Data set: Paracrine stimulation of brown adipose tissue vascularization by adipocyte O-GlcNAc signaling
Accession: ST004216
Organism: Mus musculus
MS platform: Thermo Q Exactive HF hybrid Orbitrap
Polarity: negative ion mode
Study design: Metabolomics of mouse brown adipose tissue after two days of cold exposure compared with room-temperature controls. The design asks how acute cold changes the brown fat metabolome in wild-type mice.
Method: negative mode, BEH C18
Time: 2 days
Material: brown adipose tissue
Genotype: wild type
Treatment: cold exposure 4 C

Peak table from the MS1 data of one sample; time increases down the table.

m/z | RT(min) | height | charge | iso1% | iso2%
313.2383 | 8.70 | 4.6e4 | 1 | 24 | -
339.2152 | 8.70 | 2.7e4 | - | - | -
363.2539 | 8.70 | 2.1e4 | - | - | -
332.1900 | 8.70 | 1.9e4 | - | - | -
209.1546 | 8.70 | 1.4e4 | - | - | -
269.2119 | 8.71 | 1.5e5 | 1 | 16 | -
540.2722 | 8.71 | 2.1e4 | 1 | 25 | -
346.9115 | 8.71 | 2.1e4 | - | - | -
312.2543 | 8.72 | 4.2e4 | - | - | -
383.2414 | 8.72 | 2.6e4 | - | - | -
348.1427 | 8.72 | 1.5e4 | - | - | -
315.2540 | 8.74 | 2.8e5 | 1 | 19 | -
337.2383 | 8.74 | 4.6e4 | 1 | 23 | -
569.2882 | 8.74 | 3.0e4 | - | - | -
344.1998 | 8.74 | 2.3e4 | - | - | -
354.2285 | 8.74 | 2.1e4 | - | - | -
256.2280 | 8.74 | 2.5e5 | 1 | 13 | -
341.2057 | 8.74 | 2.5e4 | - | - | -
392.2028 | 8.74 | 2.4e4 | - | - | -
372.2390 | 8.74 | 2.0e4 | - | - | -
351.2541 | 8.74 | 1.8e4 | - | - | -
460.1903 | 8.74 | 1.4e4 | - | - | -
385.1995 | 8.75 | 9.6e4 | 1 | 24 | -
402.1896 | 8.75 | 4.0e4 | - | - | -
453.1869 | 8.75 | 3.0e4 | - | - | -
354.1744 | 8.75 | 1.9e4 | - | - | -
353.1889 | 8.75 | 1.6e4 | - | - | -
452.2781 | 8.76 | 1.5e4 | - | - | -
309.1528 | 8.77 | 7.5e4 | 1 | 19 | -
361.1995 | 8.77 | 2.8e4 | - | - | -
356.1900 | 8.77 | 1.9e4 | - | - | -
424.2465 | 8.77 | 1.5e4 | - | - | -
332.1900 | 8.78 | 2.3e4 | - | - | -
405.0680 | 8.78 | 1.9e4 | - | - | -
501.1337 | 8.79 | 1.6e5 | 1 | 34 | 7
459.2021 | 8.79 | 4.6e4 | - | - | -
449.1734 | 8.79 | 2.8e4 | 1 | 28 | 30
564.1305 | 8.79 | 1.3e4 | - | - | -
300.2001 | 8.80 | 1.7e5 | 1 | 17 | -
368.1876 | 8.80 | 6.3e4 | - | - | -
179.1806 | 8.80 | 3.6e4 | - | - | -
436.1749 | 8.80 | 2.5e4 | - | - | -
385.1777 | 8.80 | 2.4e4 | - | - | -
223.1702 | 8.80 | 1.9e4 | - | - | -
177.1649 | 8.80 | 1.8e4 | - | - | -
352.2432 | 8.81 | 1.6e4 | - | - | -
334.2597 | 8.81 | 1.4e4 | - | - | -
452.2585 | 8.82 | 2.3e4 | - | - | -
556.3257 | 8.83 | 2.4e4 | - | - | -
352.1741 | 8.84 | 2.7e5 | 1 | 16 | -
403.1712 | 8.84 | 8.2e4 | - | - | -
325.1550 | 8.84 | 6.5e4 | - | - | -
326.1795 | 8.84 | 2.8e4 | - | - | -
303.1730 | 8.84 | 2.2e4 | - | - | -
327.1522 | 8.84 | 1.7e4 | - | - | -
333.1351 | 8.85 | 1.4e5 | 1 | 14 | 10
350.1254 | 8.85 | 1.3e5 | - | - | -
345.1682 | 8.85 | 5.5e4 | 1 | 21 | -
401.1226 | 8.85 | 3.3e4 | - | - | -
323.1064 | 8.85 | 2.9e4 | - | - | -
363.2151 | 8.86 | 1.8e5 | 1 | 18 | -
362.1584 | 8.86 | 1.2e5 | 1 | 24 | -
122.0248 | 8.86 | 1.2e5 | - | - | -
431.2023 | 8.86 | 5.6e4 | 1 | 27 | -
73.8083 | 8.86 | 3.8e4 | - | - | -
380.2054 | 8.86 | 3.5e4 | - | - | -
339.2149 | 8.86 | 3.1e4 | - | - | -
339.2345 | 8.86 | 2.4e4 | - | - | -
73.3044 | 8.86 | 2.2e4 | - | - | -
585.2900 | 8.86 | 1.8e4 | - | - | -
292.2281 | 8.86 | 1.5e4 | - | - | -
193.0353 | 8.86 | 1.4e4 | - | - | -
355.1115 | 8.87 | 1.5e5 | 1 | 16 | 33
379.2101 | 8.87 | 1.3e5 | 1 | 18 | -
347.1992 | 8.87 | 5.2e4 | - | - | -
331.2043 | 8.87 | 4.5e4 | - | - | -
447.1972 | 8.87 | 4.0e4 | - | - | -
396.2003 | 8.87 | 3.3e4 | - | - | -
595.3134 | 8.87 | 2.9e4 | 1 | 26 | -
369.1812 | 8.87 | 2.2e4 | - | - | -
499.1893 | 8.87 | 1.9e4 | - | - | -
381.1141 | 8.87 | 1.8e4 | - | - | -
541.1065 | 8.87 | 1.7e4 | - | - | -
353.1864 | 8.87 | 1.7e4 | - | - | -
515.1842 | 8.87 | 1.4e4 | - | - | -
597.3228 | 8.87 | 1.3e4 | - | - | -
433.1276 | 8.88 | 2.1e5 | 1 | 20 | 4
74.2895 | 8.88 | 1.2e5 | - | - | -
617.2964 | 8.88 | 9.7e4 | 1 | 34 | -
183.0103 | 8.88 | 5.7e4 | - | - | -
255.1964 | 8.88 | 4.4e4 | 1 | 14 | -
296.8057 | 8.88 | 3.9e4 | 3 | 84 | -
74.2902 | 8.88 | 3.3e4 | - | - | -
569.1029 | 8.88 | 3.0e4 | 1 | 24 | -
473.1199 | 8.88 | 2.6e4 | - | - | -
685.2845 | 8.88 | 2.4e4 | - | - | -
450.1176 | 8.88 | 2.2e4 | - | - | -
74.5404 | 8.88 | 2.0e4 | - | - | -
183.0126 | 8.88 | 2.0e4 | - | - | -
409.1664 | 8.88 | 1.5e4 | - | - | -
425.0956 | 8.88 | 1.5e4 | - | - | -
312.2540 | 8.88 | 1.4e4 | - | - | -
527.3152 | 8.89 | 1.5e5 | 1 | 26 | -
501.1145 | 8.89 | 8.8e4 | 1 | 22 | -
423.0989 | 8.89 | 3.5e4 | - | - | -
491.0859 | 8.89 | 2.7e4 | - | - | -
349.1665 | 8.89 | 1.6e4 | - | - | -
340.2492 | 8.90 | 2.4e5 | 1 | 19 | -
362.2466 | 8.90 | 2.3e5 | 1 | 17 | 28
372.2754 | 8.90 | 1.1e5 | 1 | 20 | -
313.2382 | 8.90 | 4.2e4 | 1 | 18 | -
389.2654 | 8.90 | 2.8e4 | - | - | -
497.1665 | 8.91 | 1.5e4 | - | - | -
284.2228 | 8.92 | 1.6e4 | - | - | -
319.1913 | 8.92 | 1.6e4 | - | - | -
337.2382 | 8.93 | 2.9e4 | - | - | -
311.1838 | 8.94 | 2.8e5 | 1 | 15 | -
328.1740 | 8.94 | 1.6e5 | 1 | 13 | -
379.1712 | 8.94 | 6.9e4 | 1 | 18 | -
301.1549 | 8.94 | 3.8e4 | - | - | -
447.1586 | 8.94 | 2.9e4 | - | - | -
392.2883 | 8.94 | 2.2e4 | - | - | -
257.1311 | 8.94 | 2.1e4 | - | - | -
335.2226 | 8.94 | 1.6e4 | - | - | -
386.2718 | 8.96 | 1.2e5 | 1 | 18 | -
376.2431 | 8.96 | 5.8e4 | 1 | 23 | 34
330.2204 | 8.96 | 4.2e4 | - | - | -
385.2754 | 8.96 | 3.2e4 | - | - | -
403.2620 | 8.96 | 3.1e4 | - | - | -
340.2663 | 8.96 | 1.6e4 | - | - | -
375.2465 | 8.96 | 1.5e4 | - | - | -
485.3268 | 8.97 | 6.5e4 | 1 | 35 | -
358.2055 | 8.97 | 2.0e4 | - | - | -
311.2226 | 8.98 | 2.6e5 | 1 | 17 | -
306.9189 | 8.98 | 2.7e4 | - | - | -
326.2158 | 8.98 | 2.0e4 | - | - | -
356.9403 | 8.99 | 4.3e4 | - | - | -
278.9240 | 8.99 | 2.8e4 | - | - | -
210.9367 | 8.99 | 1.8e4 | - | - | -
235.1702 | 8.99 | 1.4e4 | - | - | -
247.1702 | 9.00 | 3.1e5 | 1 | 15 | -
567.2578 | 9.00 | 1.0e5 | 1 | 28 | -
328.9453 | 9.00 | 3.2e4 | - | - | -
411.2152 | 9.00 | 2.4e4 | - | - | -
661.2767 | 9.00 | 2.2e4 | - | - | -
315.1575 | 9.00 | 1.6e4 | - | - | -
343.2278 | 9.01 | 3.3e5 | 1 | 23 | -
248.9603 | 9.01 | 1.5e5 | 1 | 5 | -
285.2181 | 9.01 | 7.4e4 | 1 | 17 | -
174.0020 | 9.01 | 6.0e4 | - | - | -
346.9115 | 9.01 | 1.7e4 | - | - | -
157.0119 | 9.02 | 4.0e4 | - | - | -
288.9408 | 9.02 | 1.6e4 | - | - | -
327.2538 | 9.02 | 1.4e4 | - | - | -
291.1575 | 9.03 | 1.3e5 | 1 | 19 | -
291.1964 | 9.03 | 1.2e5 | 1 | 17 | -
431.2582 | 9.03 | 6.6e4 | - | - | -
467.2347 | 9.03 | 6.3e4 | 1 | 18 | 37
308.1477 | 9.03 | 4.8e4 | - | - | -
477.2635 | 9.03 | 3.9e4 | - | - | -
494.2534 | 9.03 | 3.8e4 | - | - | -
359.1451 | 9.03 | 2.9e4 | - | - | -
277.1225 | 9.03 | 2.7e4 | - | - | -
339.2151 | 9.03 | 2.0e4 | - | - | -
116.9209 | 9.03 | 1.5e4 | - | - | -
412.3067 | 9.03 | 1.4e4 | - | - | -
427.1324 | 9.03 | 1.3e4 | - | - | -
404.2053 | 9.04 | 1.0e5 | - | - | -
455.2023 | 9.04 | 8.8e4 | 1 | 21 | -
355.2045 | 9.04 | 6.3e4 | 1 | 21 | -
417.2280 | 9.04 | 5.7e4 | - | - | -
130.9442 | 9.04 | 5.5e4 | - | - | -
377.1864 | 9.04 | 4.9e4 | - | - | -
79.8083 | 9.04 | 4.8e4 | - | - | -
523.1889 | 9.04 | 3.3e4 | - | - | -
301.2172 | 9.04 | 2.4e4 | - | - | -
177.1649 | 9.04 | 1.5e4 | - | - | -
330.2204 | 9.05 | 9.9e4 | 1 | 18 | 30
323.1684 | 9.05 | 8.7e4 | 1 | 19 | -
365.2308 | 9.05 | 6.3e4 | 1 | 16 | -
433.2181 | 9.05 | 2.3e4 | - | - | -
363.2348 | 9.05 | 2.1e4 | - | - | -
341.2509 | 9.05 | 1.7e4 | - | - | -
333.2203 | 9.05 | 1.4e4 | - | - | -
115.9207 | 9.06 | 1.4e5 | - | - | -
77.7935 | 9.06 | 5.8e4 | - | - | -
358.2598 | 9.06 | 4.9e4 | 1 | 19 | -
378.1895 | 9.06 | 2.1e4 | - | - | -
361.1993 | 9.06 | 2.1e4 | - | - | -
348.2309 | 9.07 | 2.1e4 | - | - | -
144.9235 | 9.07 | 1.8e4 | - | - | -
338.2700 | 9.07 | 1.7e4 | - | - | -
617.2747 | 9.10 | 3.4e5 | 1 | 30 | 6
342.2649 | 9.10 | 8.0e4 | - | - | -
593.2733 | 9.10 | 7.2e4 | 1 | 34 | -
332.2361 | 9.10 | 6.3e4 | 1 | 15 | -
324.2001 | 9.10 | 2.0e4 | - | - | -
377.1613 | 9.10 | 1.7e4 | - | - | -
302.2159 | 9.10 | 1.6e4 | - | - | -
165.0409 | 9.11 | 8.3e4 | - | - | -
